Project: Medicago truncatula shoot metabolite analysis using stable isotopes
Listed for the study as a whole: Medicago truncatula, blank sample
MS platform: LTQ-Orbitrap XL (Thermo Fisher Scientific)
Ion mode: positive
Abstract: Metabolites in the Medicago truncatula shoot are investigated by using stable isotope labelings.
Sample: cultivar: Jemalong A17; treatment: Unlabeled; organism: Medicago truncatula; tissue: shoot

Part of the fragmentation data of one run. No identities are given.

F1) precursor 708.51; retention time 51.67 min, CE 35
607.39 10
663.34 100
664.38 8

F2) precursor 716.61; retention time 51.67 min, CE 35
575.63 8
635.64 6
653.48 100

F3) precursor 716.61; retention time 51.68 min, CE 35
461.35 3
575.48 6
635.58 4
653.49 100
654.51 9

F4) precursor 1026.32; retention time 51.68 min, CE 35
325.11 21
341.15 18
342.37 13
355.24 43
371.00 19
429.20 45
444.80 13
503.15 48
559.46 14
714.43 14
725.47 8
731.63 9
751.48 12
797.27 9
833.65 10
851.83 10
857.62 7
938.55 21
962.60 100
979.52 27
980.62 18
991.56 14

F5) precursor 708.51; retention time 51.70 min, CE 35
607.36 12
608.39 4
663.38 100
664.37 29

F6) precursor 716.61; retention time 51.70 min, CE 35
575.61 7
635.57 6
652.86 7
653.46 100

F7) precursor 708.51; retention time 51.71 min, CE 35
607.32 10
608.39 6
663.42 100
664.36 46

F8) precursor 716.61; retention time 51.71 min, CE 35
461.28 3
575.43 5
635.61 4
653.50 100
654.52 14

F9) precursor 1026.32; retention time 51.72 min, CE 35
325.06 14
341.17 65
355.19 70
358.37 13
370.94 27
429.04 100
445.18 40
502.57 46
503.25 17
667.80 29
685.70 14
724.48 31
725.30 18
839.94 20
856.16 15
893.51 22
922.07 14
939.39 37
962.62 78
979.82 16
1007.48 43
1025.93 18

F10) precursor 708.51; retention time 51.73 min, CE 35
607.31 13
608.37 4
663.37 100
664.35 26

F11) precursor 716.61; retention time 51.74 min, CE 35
575.47 9
635.62 5
653.47 100

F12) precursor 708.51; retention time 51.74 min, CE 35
607.38 10
608.39 4
663.42 100
664.37 26

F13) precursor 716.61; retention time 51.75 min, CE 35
461.37 4
575.57 5
576.56 3
635.53 4
653.46 100
654.48 25

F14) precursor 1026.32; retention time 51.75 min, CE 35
341.16 32
355.17 45
358.58 14
371.01 34
401.70 18
428.99 96
445.16 29
503.07 45
715.20 14
723.87 12
724.51 19
725.42 57
743.64 15
781.74 13
793.50 13
939.53 63
962.74 100
967.68 13
979.73 36
980.97 17
982.04 17
1007.88 33

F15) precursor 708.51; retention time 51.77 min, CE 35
607.39 11
608.38 3
663.40 100
664.39 23

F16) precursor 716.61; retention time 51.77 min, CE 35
575.58 7
635.57 5
653.46 100

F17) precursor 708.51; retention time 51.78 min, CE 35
607.39 10
608.40 4
663.38 100
664.36 32

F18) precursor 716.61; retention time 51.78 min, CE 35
461.46 3
575.62 4
635.58 4
653.45 100
654.46 11

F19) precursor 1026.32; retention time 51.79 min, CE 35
325.16 22
341.05 45
355.03 37
370.74 14
429.05 100
445.04 37
503.00 86
525.14 13
715.37 26
725.37 20
726.88 12
884.07 13
899.15 16
938.43 17
939.68 12
945.82 15
962.01 18
962.89 24
967.42 28
979.65 17
1008.96 13
1009.63 25

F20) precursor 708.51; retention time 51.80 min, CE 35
607.30 12
608.31 4
663.37 100
664.46 25

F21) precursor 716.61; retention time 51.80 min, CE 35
575.54 6
635.65 6
653.45 100

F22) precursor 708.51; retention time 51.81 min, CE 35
607.38 9
663.39 100
664.33 8

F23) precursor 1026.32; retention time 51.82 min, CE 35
325.00 44
355.01 69
370.98 28
429.09 100
444.99 20
502.87 64
503.51 17
724.28 27
725.52 42
745.37 22
757.44 18
771.33 18
938.70 19
939.49 43
940.49 34
961.45 24
962.53 65
966.28 28
979.66 25
981.88 19
1004.32 20
1010.66 33

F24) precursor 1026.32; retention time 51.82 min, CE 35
325.30 21
326.02 16
341.19 37
355.08 36
371.11 22
381.72 16
415.37 21
429.14 100
445.07 36
448.56 16
502.99 56
518.68 19
594.80 17
715.20 32
810.68 24
871.65 15
939.61 24
961.88 53
962.84 60
980.79 24
1009.98 31
1010.88 32

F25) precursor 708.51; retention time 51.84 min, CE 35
607.37 12
608.44 3
663.42 100
664.42 26

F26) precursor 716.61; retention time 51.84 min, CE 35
575.66 7
635.58 5
653.42 100

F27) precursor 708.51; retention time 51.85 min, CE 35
607.40 10
608.41 3
663.37 100
664.36 25

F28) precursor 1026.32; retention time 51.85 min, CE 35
325.19 35
341.00 61
355.21 33
358.43 17
371.10 52
429.10 100
444.96 23
489.44 11
502.96 57
519.08 13
557.46 11
684.46 19
757.51 13
772.48 15
779.72 15
852.41 15
878.80 15
939.58 21
962.46 67
979.82 17
1008.04 11
1009.77 11

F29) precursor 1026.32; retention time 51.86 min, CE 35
298.21 9
325.14 10
341.12 30
342.08 10
355.12 39
356.36 19
358.98 13
371.01 19
429.09 100
444.96 9
502.90 52
555.27 10
715.89 8
726.55 8
747.52 8
793.18 8
813.39 8
837.36 9
864.44 9
962.41 41
963.51 39
994.44 10

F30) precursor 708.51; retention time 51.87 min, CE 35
607.37 13
608.47 3
663.38 100
664.39 24

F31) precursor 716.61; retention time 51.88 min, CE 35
575.53 6
635.63 5
653.45 100

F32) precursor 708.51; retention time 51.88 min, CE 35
607.32 11
608.35 8
663.39 100
664.36 60

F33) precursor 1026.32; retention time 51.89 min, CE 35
324.96 14
341.10 32
355.18 48
371.06 20
429.13 100
445.01 23
473.47 12
502.73 35
503.35 30
519.18 16
559.92 20
685.64 16
724.32 13
725.36 17
740.57 13
773.65 16
939.51 22
962.25 31
962.87 33
979.84 27
1008.01 22
1009.65 29

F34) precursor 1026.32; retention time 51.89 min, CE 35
325.10 37
341.05 38
355.21 50
371.00 41
429.16 100
430.18 30
445.11 40
503.00 81
503.99 13
519.10 13
739.95 13
758.69 30
759.71 11
772.66 39
773.50 14
864.61 18
906.69 14
918.59 12
962.69 62
963.89 36
1008.79 18
1010.82 25

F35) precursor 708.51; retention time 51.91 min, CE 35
607.31 11
608.35 3
663.35 100
664.36 20

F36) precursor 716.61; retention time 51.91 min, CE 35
575.51 5
635.64 6
653.45 100

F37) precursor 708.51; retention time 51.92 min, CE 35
607.39 11
608.43 3
663.39 100
664.40 24

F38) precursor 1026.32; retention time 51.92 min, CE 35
325.14 24
327.24 22
341.17 53
355.10 72
371.13 53
429.07 72
444.95 22
473.15 11
487.20 12
503.10 100
745.12 10
772.59 16
773.42 13
789.35 14
852.82 10
939.49 28
941.20 21
951.68 10
962.48 91
968.04 11
979.81 16
989.66 11

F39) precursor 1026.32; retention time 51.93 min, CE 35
341.13 38
342.24 11
355.12 33
370.88 34
429.03 100
429.90 23
445.03 18
496.65 12
503.05 72
621.59 26
687.81 15
790.72 12
798.35 14
813.65 12
940.62 23
962.36 76
963.30 33
980.45 11
982.84 16
991.07 14
992.85 11
1010.78 18

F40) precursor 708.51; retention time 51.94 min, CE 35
607.38 12
608.37 2
663.36 100
664.39 14

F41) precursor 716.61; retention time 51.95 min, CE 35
575.64 6
635.57 6
653.43 100

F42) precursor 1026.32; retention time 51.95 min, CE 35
325.20 25
341.16 24
355.19 42
370.84 31
419.34 11
429.09 100
437.53 10
444.97 26
502.99 94
747.79 11
772.62 13
856.60 9
922.88 8
939.48 9
940.85 12
962.13 30
962.88 67
979.23 10
980.12 14
981.18 13
990.40 11
1009.39 11

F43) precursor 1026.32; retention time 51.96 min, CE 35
325.06 16
341.22 15
355.17 73
359.90 15
370.98 31
415.02 14
429.15 100
430.24 16
445.10 76
446.05 11
502.71 81
503.73 27
518.77 25
760.59 18
795.74 12
858.78 20
865.02 13
962.52 57
963.51 34
995.91 27
1008.43 21
1009.99 11

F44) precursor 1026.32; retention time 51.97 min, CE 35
341.04 76
355.12 95
356.21 53
371.04 27
371.91 53
429.07 100
429.97 62
445.03 40
503.04 29
504.09 78
531.45 24
621.66 22
653.60 31
703.29 25
771.55 37
790.93 23
817.34 69
962.95 92
963.64 63
964.57 34
965.19 22
981.71 27

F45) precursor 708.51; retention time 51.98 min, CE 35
607.34 12
608.42 4
663.35 100
664.44 26

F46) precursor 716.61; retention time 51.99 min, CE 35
575.52 6
635.61 6
653.47 100

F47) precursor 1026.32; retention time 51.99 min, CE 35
325.24 22
341.01 18
355.16 45
370.97 40
415.14 9
429.02 100
445.10 46
463.50 8
502.94 61
518.88 20
666.64 8
745.47 8
796.86 8
939.77 12
961.50 10
962.75 64
979.25 8
980.19 16
981.10 23
1003.43 10
1007.75 15
1008.94 8

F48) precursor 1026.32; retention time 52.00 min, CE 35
325.90 15
341.27 42
355.00 60
370.99 34
415.15 31
429.06 100
429.88 32
444.90 45
503.06 80
504.12 90
714.71 15
730.30 14
743.52 31
778.40 17
884.08 24
896.78 15
962.48 95
963.49 47
968.47 16
980.74 19
982.94 20
1008.60 21

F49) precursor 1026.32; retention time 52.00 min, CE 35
325.36 12
340.98 28
342.07 33
355.32 21
356.25 27
371.21 20
372.02 14
429.13 77
430.15 43
445.32 38
446.23 30
497.33 24
503.42 46
504.17 28
583.07 18
677.58 13
799.72 12
816.85 18
963.46 100
964.45 32
970.02 16
1009.76 18

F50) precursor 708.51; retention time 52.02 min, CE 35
607.37 12
608.37 5
663.36 100
664.34 31

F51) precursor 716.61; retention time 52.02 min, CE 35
575.53 6
635.74 4
652.92 9
653.53 100

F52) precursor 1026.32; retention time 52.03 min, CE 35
325.14 18
327.04 6
341.09 25
355.07 68
371.14 27
415.15 9
429.06 100
444.99 25
503.02 54
518.99 10
685.63 6
738.90 6
765.36 7
773.34 6
905.62 6
925.92 7
937.12 8
962.42 94
970.52 6
979.60 11
980.47 6
1008.82 8

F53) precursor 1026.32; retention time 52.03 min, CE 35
325.10 17
326.10 18
341.17 79
355.09 43
370.97 37
416.32 17
429.21 100
444.90 25
496.47 24
503.01 70
503.95 45
537.09 23
631.69 21
703.55 17
725.47 19
757.78 17
853.79 27
962.50 43
963.73 54
981.16 28
1008.58 35
1009.99 20

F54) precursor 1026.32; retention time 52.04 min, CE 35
325.18 24
327.23 33
341.11 55
354.98 26
356.18 91
370.84 48
372.06 24
429.04 54
430.10 100
444.71 43
503.08 40
504.24 52
504.99 19
545.62 16
703.38 22
817.32 42
865.99 28
959.23 16
963.36 100
964.18 33
964.84 29
967.80 18

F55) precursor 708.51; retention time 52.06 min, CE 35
607.31 11
608.39 3
663.39 100
664.47 20

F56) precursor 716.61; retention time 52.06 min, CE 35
575.62 7
635.56 6
653.45 100

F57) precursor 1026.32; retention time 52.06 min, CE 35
295.15 7
325.03 21
341.20 28
355.18 61
371.09 33
415.38 6
425.37 5
429.07 100
445.05 37
502.95 64
553.60 5
669.70 5
715.55 12
723.32 5
747.75 5
943.46 5
962.60 47
979.93 20
980.92 11
981.64 6
1006.73 6
1007.91 23

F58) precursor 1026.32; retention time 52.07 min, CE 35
325.19 16
326.40 10
341.05 39
355.17 69
357.36 13
371.05 62
429.01 100
445.09 18
496.53 16
499.49 13
502.99 74
593.03 13
649.11 11
858.24 14
890.82 13
899.39 15
941.66 23
945.67 18
962.54 49
963.60 47
981.30 10
1008.67 21

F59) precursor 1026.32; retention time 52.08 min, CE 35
324.96 12
341.31 13
355.20 38
356.16 16
370.94 12
415.14 17
416.13 10
428.87 71
430.14 53
430.93 15
445.03 23
502.89 20
504.00 33
583.36 12
610.99 13
817.33 22
824.16 12
947.16 14
955.95 17
963.68 100
964.79 36
1009.72 11

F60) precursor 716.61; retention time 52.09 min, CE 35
575.51 7
635.62 4
651.42 2
653.46 100
654.51 5

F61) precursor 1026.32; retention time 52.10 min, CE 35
325.14 16
341.15 35
355.11 67
358.82 8
371.08 55
428.93 77
444.93 49
503.00 100
507.49 8
518.79 30
614.04 8
678.66 7
747.65 12
857.86 10
901.82 7
939.67 14
962.50 75
963.15 39
966.75 8
979.73 24
1007.61 23
1008.75 33

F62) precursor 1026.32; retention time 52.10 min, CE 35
327.41 25
341.06 45
342.18 18
371.15 60
429.21 100
430.29 34
445.31 46
496.47 32
502.96 99
504.10 33
507.21 22
593.32 18
716.64 26
737.85 29
760.42 18
814.73 23
925.86 22
961.51 27
963.07 33
980.89 32
981.69 36
1008.82 19

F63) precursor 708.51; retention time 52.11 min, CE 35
607.35 14
663.37 100
